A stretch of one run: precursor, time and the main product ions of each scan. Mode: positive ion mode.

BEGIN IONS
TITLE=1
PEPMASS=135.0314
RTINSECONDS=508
56.9642 464
70.9796 121
84.9588 999
88.9897 82
102.9693 124
106.9999 77
END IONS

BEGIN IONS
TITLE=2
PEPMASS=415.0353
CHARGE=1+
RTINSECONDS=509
61.0098 49
73.0460 663
91.0564 931
313.2032 109
326.9662 59
331.2134 60
344.9748 999
415.0355 231
END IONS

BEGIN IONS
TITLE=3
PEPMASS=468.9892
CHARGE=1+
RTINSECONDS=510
248.9502 132
266.9596 999
284.9703 683
295.0595 84
357.0061 110
375.0172 517
393.0255 314
411.0253 122
436.9622 56
454.9741 243
END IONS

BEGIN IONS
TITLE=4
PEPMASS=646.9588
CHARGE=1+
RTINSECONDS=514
153.0274 156
154.0312 58
232.9840 999
233.9871 449
293.2424 52
378.9906 51
459.9450 45
END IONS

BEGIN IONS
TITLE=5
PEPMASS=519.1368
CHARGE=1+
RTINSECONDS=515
73.0463 202
91.0567 249
149.0440 185
167.0545 412
239.0935 100
281.0508 101
299.0602 999
344.9745 257
359.0270 83
415.0345 97
END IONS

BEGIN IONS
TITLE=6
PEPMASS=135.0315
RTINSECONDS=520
56.9643 474
70.9797 129
84.9589 999
88.9898 91
102.9694 126
107.0001 73
END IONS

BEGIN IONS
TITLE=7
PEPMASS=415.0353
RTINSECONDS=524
73.0460 618
80.9472 43
91.0564 887
107.9657 72
295.1929 47
313.2032 174
326.9655 75
331.2145 74
344.9748 999
415.0344 225
END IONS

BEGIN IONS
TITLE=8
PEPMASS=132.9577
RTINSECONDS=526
56.9418 72
68.9816 450
72.9365 43
86.9920 764
91.0233 58
104.9070 98
105.0025 999
105.0690 93
119.0180 174
123.0130 164
END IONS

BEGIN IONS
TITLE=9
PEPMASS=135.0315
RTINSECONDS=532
56.9643 499
70.9796 149
84.9589 999
88.9898 95
102.9694 127
107.0001 79
END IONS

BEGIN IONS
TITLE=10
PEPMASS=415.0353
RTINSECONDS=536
73.0460 697
80.9470 48
91.0564 970
107.9658 95
295.1935 47
313.2032 159
326.9662 88
331.2136 74
344.9745 999
415.0344 241
END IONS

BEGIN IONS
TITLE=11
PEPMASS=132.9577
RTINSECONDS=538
56.9417 73
68.9815 468
72.9364 43
86.9919 742
91.0232 56
104.9070 89
105.0024 999
105.0690 83
119.0180 183
123.0129 151
END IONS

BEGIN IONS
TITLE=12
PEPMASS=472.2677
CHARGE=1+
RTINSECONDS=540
80.9472 150
107.9658 177
146.0262 77
372.6662 54
472.2672 999
END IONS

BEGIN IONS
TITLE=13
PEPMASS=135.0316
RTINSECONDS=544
56.9643 481
70.9796 152
79.0535 57
84.9589 999
88.9898 95
102.9694 121
107.0001 78
END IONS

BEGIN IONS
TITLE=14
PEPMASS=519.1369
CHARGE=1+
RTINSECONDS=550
73.0463 241
91.0568 216
149.0440 256
167.0546 475
225.0419 103
239.0937 98
281.0507 110
283.0290 94
299.0604 999
344.9749 302
END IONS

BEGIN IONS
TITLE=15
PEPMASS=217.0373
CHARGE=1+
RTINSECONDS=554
56.9643 603
84.9589 999
102.9694 129
161.0474 77
189.0424 78
207.0526 45
END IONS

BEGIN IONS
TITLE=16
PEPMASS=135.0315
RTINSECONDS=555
56.9643 494
70.9796 165
84.9589 999
88.9898 112
102.9694 126
107.0000 89
END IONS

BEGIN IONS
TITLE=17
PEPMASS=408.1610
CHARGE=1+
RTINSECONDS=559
78.9212 52
80.1013 57
93.0357 75
107.9662 183
182.0549 301
210.0861 999
212.0892 59
408.1605 822
END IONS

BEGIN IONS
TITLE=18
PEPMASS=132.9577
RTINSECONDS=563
56.9418 67
68.9816 466
86.9920 760
91.0232 50
104.9070 81
105.0025 999
105.0690 75
119.0180 195
123.0130 156
END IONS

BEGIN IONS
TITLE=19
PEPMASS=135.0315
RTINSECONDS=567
56.9643 528
70.9797 175
84.9589 999
88.9899 114
102.9694 123
107.0001 86
END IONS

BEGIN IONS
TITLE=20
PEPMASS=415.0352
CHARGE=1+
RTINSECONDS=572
73.0460 645
80.9470 43
91.0564 968
107.9658 72
295.1942 42
313.2035 170
326.9648 78
331.2133 95
344.9747 999
415.0348 225
END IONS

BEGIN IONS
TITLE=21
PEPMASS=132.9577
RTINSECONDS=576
56.9417 73
68.9815 485
72.9365 46
86.9919 780
91.0232 52
104.9069 90
105.0024 999
105.0690 70
119.0180 190
123.0129 162
END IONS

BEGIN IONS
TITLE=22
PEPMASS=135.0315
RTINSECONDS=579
56.9643 550
70.9797 190
84.9589 999
88.9899 117
102.9694 122
107.0001 91
END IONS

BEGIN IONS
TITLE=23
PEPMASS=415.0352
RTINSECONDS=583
61.0098 44
73.0460 695
80.9469 48
91.0564 961
107.9658 77
313.2032 165
326.9652 91
331.2136 79
344.9747 999
415.0349 244
END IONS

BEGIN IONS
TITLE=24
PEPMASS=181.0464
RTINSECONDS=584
56.9643 83
84.9589 999
102.9695 120
124.0497 44
149.0226 174
163.0382 84
END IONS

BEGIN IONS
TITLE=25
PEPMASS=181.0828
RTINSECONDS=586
56.9643 82
84.9589 999
102.9694 112
124.0496 41
149.0223 174
163.0379 84
END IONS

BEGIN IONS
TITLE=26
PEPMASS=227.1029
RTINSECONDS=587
56.9646 210
119.0010 168
139.0511 231
161.0640 602
163.0272 392
181.0377 157
183.0771 425
205.0902 740
207.0533 376
227.1032 999
END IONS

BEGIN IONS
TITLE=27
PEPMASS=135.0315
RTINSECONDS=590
56.9643 553
70.9796 197
84.9589 999
88.9899 129
102.9694 122
107.0001 94
END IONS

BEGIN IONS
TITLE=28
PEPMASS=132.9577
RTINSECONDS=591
56.9418 64
68.9816 465
86.9920 747
91.0233 55
101.0075 45
104.9070 84
105.0025 999
105.0690 71
119.0181 182
123.0130 158
END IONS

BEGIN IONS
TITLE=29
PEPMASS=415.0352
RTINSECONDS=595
73.0460 655
80.9469 49
91.0565 872
107.9657 81
313.2033 173
326.9669 73
331.2137 77
344.9749 999
415.0348 204
END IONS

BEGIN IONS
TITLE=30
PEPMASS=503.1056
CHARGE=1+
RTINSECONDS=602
73.0463 247
91.0568 298
149.0440 262
167.0545 598
239.0935 158
281.0505 104
299.0599 999
344.9744 304
359.0267 133
415.0340 142
END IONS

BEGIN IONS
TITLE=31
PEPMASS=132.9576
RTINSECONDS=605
56.9418 75
68.9816 479
72.9365 45
86.9920 778
91.0233 58
104.9070 89
105.0025 999
105.0691 68
119.0181 195
123.0130 162
END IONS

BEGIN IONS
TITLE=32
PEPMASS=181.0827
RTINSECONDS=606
56.9643 89
84.9589 999
102.9694 120
149.0223 161
163.0380 77
END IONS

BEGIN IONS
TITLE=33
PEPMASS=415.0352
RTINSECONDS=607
73.0460 654
91.0564 939
107.9657 77
185.0965 51
313.2034 176
326.9656 67
331.2140 91
344.9749 999
415.0352 214
END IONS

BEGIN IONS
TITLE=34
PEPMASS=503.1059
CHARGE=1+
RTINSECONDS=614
73.0464 287
91.0568 296
149.0442 332
167.0547 678
239.0938 169
281.0504 119
299.0603 999
344.9748 322
359.0267 125
415.0343 139
END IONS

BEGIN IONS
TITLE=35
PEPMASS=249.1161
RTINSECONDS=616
139.0509 107
161.0640 256
163.0271 218
183.0771 192
189.0426 105
205.0901 254
207.0532 231
227.1032 565
233.0687 215
249.1161 999
END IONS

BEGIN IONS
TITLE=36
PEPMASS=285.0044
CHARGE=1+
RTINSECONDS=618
57.0696 42
117.0566 317
143.0722 226
145.0516 51
158.0831 69
197.9726 51
225.9676 999
238.9991 55
267.9782 472
END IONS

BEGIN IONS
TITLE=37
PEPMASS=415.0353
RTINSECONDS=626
73.0460 563
91.0564 875
107.9657 56
313.2034 175
326.9655 64
331.2137 96
344.9747 999
415.0351 212
END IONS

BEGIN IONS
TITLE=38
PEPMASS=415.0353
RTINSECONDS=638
73.0460 679
80.9472 49
91.0564 933
107.9657 88
295.1945 45
313.2033 179
326.9660 66
331.2143 111
344.9748 999
415.0343 211
END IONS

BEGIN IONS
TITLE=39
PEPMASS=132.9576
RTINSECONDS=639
56.9418 73
68.9816 465
86.9920 778
91.0233 56
101.0076 44
104.9070 86
105.0025 999
105.0691 65
119.0181 191
123.0130 151
END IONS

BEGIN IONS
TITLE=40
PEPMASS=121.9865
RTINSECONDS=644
56.9643 109
57.9343 999
59.9400 122
66.0414 53
67.0536 49
94.0643 113
95.0482 47
107.9707 193
END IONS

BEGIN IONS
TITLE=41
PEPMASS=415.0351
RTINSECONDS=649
73.0460 615
80.9470 50
91.0564 953
107.9658 85
295.1944 50
313.2032 201
326.9657 92
331.2135 101
344.9747 999
415.0352 238
END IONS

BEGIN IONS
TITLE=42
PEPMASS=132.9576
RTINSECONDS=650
56.9418 70
68.9815 474
72.9365 43
86.9919 793
91.0232 58
104.9070 88
105.0024 999
105.0690 59
119.0180 198
123.0129 150
END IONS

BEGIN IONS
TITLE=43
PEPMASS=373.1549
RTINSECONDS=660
73.0464 123
91.0569 117
148.0499 379
148.0862 81
149.0531 190
149.0897 55
176.0810 999
177.0842 794
359.0269 103
373.1598 875
END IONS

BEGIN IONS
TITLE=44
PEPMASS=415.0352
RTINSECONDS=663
73.0460 713
80.9473 42
91.0565 944
107.9656 84
313.2031 200
326.9662 93
331.2136 89
344.9749 999
415.0346 223
END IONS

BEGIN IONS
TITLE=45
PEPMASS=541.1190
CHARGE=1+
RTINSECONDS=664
80.9473 65
107.9659 169
145.1008 59
145.9831 53
541.1189 999
END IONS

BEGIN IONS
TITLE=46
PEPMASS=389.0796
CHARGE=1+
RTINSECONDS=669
56.9643 181
206.0475 585
220.0630 106
224.0579 430
238.0735 99
250.0374 159
264.0531 45
268.0476 999
282.0633 264
389.0794 42
END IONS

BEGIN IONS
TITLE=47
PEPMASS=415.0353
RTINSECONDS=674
61.0097 49
73.0460 739
80.9471 47
91.0564 999
107.9657 76
313.2031 160
326.9649 61
331.2144 67
344.9746 976
415.0345 223
END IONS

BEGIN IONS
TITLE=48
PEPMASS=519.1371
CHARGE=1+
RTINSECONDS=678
73.0464 183
91.0568 247
149.0441 186
167.0546 459
239.0938 94
281.0504 119
299.0602 999
344.9747 256
359.0268 85
415.0337 95
END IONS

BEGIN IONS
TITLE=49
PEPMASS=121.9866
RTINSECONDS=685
56.9643 118
57.9343 999
59.9400 131
71.9511 44
79.0535 48
80.0487 44
94.0643 93
107.9707 181
END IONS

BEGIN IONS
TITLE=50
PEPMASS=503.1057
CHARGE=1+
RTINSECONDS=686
73.0464 283
91.0568 309
149.0442 295
167.0546 640
239.0939 157
281.0503 109
299.0603 999
344.9748 336
359.0268 125
415.0343 144
END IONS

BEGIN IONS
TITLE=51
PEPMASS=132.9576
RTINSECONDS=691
56.9418 68
68.9816 480
72.9365 42
86.9920 785
91.0232 52
104.9070 82
105.0025 999
105.0690 55
119.0180 189
123.0130 148
END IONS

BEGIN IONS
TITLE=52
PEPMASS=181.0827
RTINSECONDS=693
56.9643 84
84.9589 999
102.9695 117
149.0227 140
163.0384 73
END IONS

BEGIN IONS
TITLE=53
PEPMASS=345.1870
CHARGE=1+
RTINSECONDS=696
58.9598 90
80.9470 22
84.9588 121
200.9830 45
218.9926 184
237.0029 86
284.9171 44
303.1403 117
326.9636 23
345.1866 999
END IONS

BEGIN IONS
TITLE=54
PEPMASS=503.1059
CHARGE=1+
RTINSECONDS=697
73.0463 252
91.0568 298
149.0440 287
167.0545 641
239.0937 162
281.0505 118
299.0599 999
344.9744 314
359.0265 130
415.0338 158
END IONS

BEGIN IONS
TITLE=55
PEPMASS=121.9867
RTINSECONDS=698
56.9643 120
57.9343 999
59.9400 150
66.0414 50
67.0536 43
94.0643 109
95.0483 44
107.9707 169
END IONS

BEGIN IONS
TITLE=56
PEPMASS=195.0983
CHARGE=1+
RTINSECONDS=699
55.9339 999
72.9364 74
73.9443 274
90.9469 217
91.9547 965
103.9547 228
118.9417 75
119.9495 479
139.0686 75
149.9600 198
END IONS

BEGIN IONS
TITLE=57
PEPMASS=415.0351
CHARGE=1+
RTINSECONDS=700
73.0460 572
91.0564 911
107.9657 56
313.2032 167
326.9648 59
331.2136 89
344.9748 999
415.0352 209
END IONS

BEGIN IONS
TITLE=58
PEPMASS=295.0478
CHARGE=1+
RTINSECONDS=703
56.9643 460
197.0476 75
205.0526 153
223.0630 261
225.0788 166
233.0478 135
249.0423 88
251.0579 999
269.0684 411
295.0478 113
END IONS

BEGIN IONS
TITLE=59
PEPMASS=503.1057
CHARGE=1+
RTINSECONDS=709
73.0462 395
91.0566 466
107.9658 386
149.0439 385
167.0544 844
168.0550 251
299.0604 838
300.0609 999
345.9754 299
416.0367 190
END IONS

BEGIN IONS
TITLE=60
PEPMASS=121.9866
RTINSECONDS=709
56.9644 67
57.9343 999
59.9400 138
67.0536 43
94.0643 75
107.9707 158
END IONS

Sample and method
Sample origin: Homo sapiens
MS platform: Orbitrap Fusion Lumos
Method: C18 HSS T3, positive mode
Extract: cold ethanol protein precipitation
Material: plasma (NIST RM 8231 suite)
Group: suite 1 material A
Title: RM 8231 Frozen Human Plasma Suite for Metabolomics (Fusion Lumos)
